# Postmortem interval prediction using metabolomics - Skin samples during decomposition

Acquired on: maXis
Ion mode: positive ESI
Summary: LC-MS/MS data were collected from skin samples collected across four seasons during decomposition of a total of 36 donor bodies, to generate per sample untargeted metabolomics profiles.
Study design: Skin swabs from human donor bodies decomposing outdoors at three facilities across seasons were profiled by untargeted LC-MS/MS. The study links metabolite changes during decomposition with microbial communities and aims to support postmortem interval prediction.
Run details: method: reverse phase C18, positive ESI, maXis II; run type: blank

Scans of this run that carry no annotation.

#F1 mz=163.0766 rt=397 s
105.030 12
107.062 13
163.073 100

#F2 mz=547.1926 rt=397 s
231.089 4
233.076 8
283.248 9
336.266 5
336.972 6
337.010 8
337.102 100
338.031 6
338.101 16
355.197 5
369.200 8
448.958 6
506.200 10
524.126 11
543.974 4
545.208 6
545.286 7
545.375 6

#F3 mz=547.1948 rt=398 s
171.086 16
233.032 11
233.078 29
234.094 9
246.000 12
337.107 100
337.160 12
338.029 17
338.109 46
339.095 11
437.069 8
486.898 8
487.349 15
490.930 9
508.916 16
508.989 12
516.876 10
545.342 10

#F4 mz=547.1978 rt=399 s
116.962 4
133.971 6
233.046 7
233.076 18
234.052 4
259.090 5
264.994 4
285.062 4
293.188 5
296.961 4
301.032 3
337.020 6
337.103 100
338.121 12
377.112 4
483.004 4
527.014 4
545.365 3

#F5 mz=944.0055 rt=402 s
427.837 100
465.919 98
522.956 44
525.311 50
555.147 70
564.831 47
568.442 79
573.871 52
598.846 76
632.879 61
650.045 74
661.432 50
717.862 53
755.421 53
771.106 52
933.226 20
934.078 35

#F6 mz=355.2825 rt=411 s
78.057 5
95.018 20
117.080 25
147.083 9
225.206 18
230.135 34
257.223 10
301.252 14
313.267 13
331.261 12
331.309 19
332.302 39
349.325 12
353.264 13
355.279 100

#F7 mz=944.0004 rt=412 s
337.102 20
394.864 9
410.995 7
438.977 6
448.913 8
622.037 8
631.254 8
668.294 9
917.755 5
943.993 100

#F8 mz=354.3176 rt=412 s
158.067 56
176.818 11
217.082 41
222.080 57
233.072 46
331.258 45
331.289 47
331.332 42
332.304 100
349.293 33
352.184 43
352.358 30

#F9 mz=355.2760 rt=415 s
89.043 8
95.020 8
131.094 6
135.089 7
165.092 9
197.161 6
200.975 8
267.172 14
299.181 7
303.195 6
313.287 9
314.264 12
331.299 39
332.315 17
333.280 8
353.264 7
353.338 13
355.280 100

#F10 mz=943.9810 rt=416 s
173.122 39
198.859 47
241.132 67
278.999 56
334.986 69
365.122 78
577.303 67
611.956 67
663.814 47
923.223 100
926.022 50
939.187 27

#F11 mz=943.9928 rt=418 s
181.090 20
340.905 17
375.205 13
406.135 19
469.876 16
477.339 11
502.351 5
510.974 12
517.336 7
625.158 16
720.706 11
779.682 13
907.538 9
944.006 100

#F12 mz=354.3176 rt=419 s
99.066 35
218.924 41
249.263 41
283.123 37
314.277 34
328.675 36
331.278 97
331.310 100
332.314 78
337.273 42
349.244 47
350.319 14
352.239 15
354.316 56

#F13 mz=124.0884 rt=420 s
123.073 26
124.086 100

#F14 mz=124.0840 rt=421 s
116.968 9
124.088 100

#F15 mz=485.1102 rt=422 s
227.021 3
227.067 6
233.078 6
242.086 5
250.087 5
299.081 6
302.059 5
333.045 6
337.088 6
349.177 5
369.437 4
391.101 6
399.220 4
427.286 7
437.035 4
447.111 5
449.343 5
485.111 100

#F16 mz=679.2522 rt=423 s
337.104 53
338.056 5
338.110 13
365.134 100
366.141 24

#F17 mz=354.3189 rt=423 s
95.015 34
99.066 31
104.057 51
130.074 22
222.056 31
231.144 37
241.056 24
311.280 48
313.285 21
314.280 15
318.243 51
319.314 29
331.308 100
337.243 28
348.938 32

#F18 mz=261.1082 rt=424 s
260.126 11
260.186 10
261.078 29
261.114 100

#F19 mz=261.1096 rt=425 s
260.091 10
261.043 12
261.111 100

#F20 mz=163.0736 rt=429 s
104.704 44
105.032 100
105.681 29
145.061 37

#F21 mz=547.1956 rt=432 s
185.943 7
218.031 7
233.077 23
233.112 4
234.085 2
235.084 4
245.096 9
335.116 8
337.060 24
337.104 100
337.316 7
338.077 13
338.107 18
339.120 6
343.229 5
351.268 2
365.225 5
383.055 5

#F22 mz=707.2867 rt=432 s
172.158 7
217.078 7
293.209 5
313.196 6
315.201 6
337.048 5
337.103 26
365.040 6
365.074 5
365.133 100
365.205 4
366.141 18
373.197 5
379.143 8
391.151 4
397.024 6
489.064 8
554.147 8

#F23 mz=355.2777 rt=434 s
93.034 23
152.105 26
165.101 17
222.046 23
242.166 12
312.333 28
313.205 18
313.308 25
331.305 100
332.288 25
333.292 39
349.311 20
350.300 36
353.271 18

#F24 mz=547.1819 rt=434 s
180.103 7
190.998 7
233.082 22
250.180 8
262.030 6
321.928 8
337.054 22
337.102 100
338.058 8
338.100 23
339.092 7
343.196 8
353.052 7
397.141 4
477.156 6
509.000 4
526.004 14
527.469 5

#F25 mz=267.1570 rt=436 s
139.151 15
184.991 20
196.057 20
198.017 10
240.167 13
248.236 24
265.158 6
265.245 14
267.154 100

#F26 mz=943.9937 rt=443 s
217.028 16
226.882 12
277.016 13
283.153 12
283.279 15
288.732 6
309.009 17
378.299 13
590.803 17
663.347 14
764.355 8
767.537 12
768.957 5
897.086 8
943.992 100

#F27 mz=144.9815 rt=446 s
121.967 48
122.963 7
123.980 12
131.958 16
144.984 100

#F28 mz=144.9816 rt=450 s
121.966 68
125.004 4
131.957 38
144.984 100

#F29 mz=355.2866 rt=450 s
100.061 55
103.055 45
113.060 37
131.089 81
135.085 62
230.112 53
231.167 38
269.199 14
313.284 63
331.267 100
331.300 73
332.295 48
352.150 20
353.252 38
353.289 59

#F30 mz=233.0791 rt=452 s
232.937 7
233.040 20
233.082 100
233.355 3
233.382 2
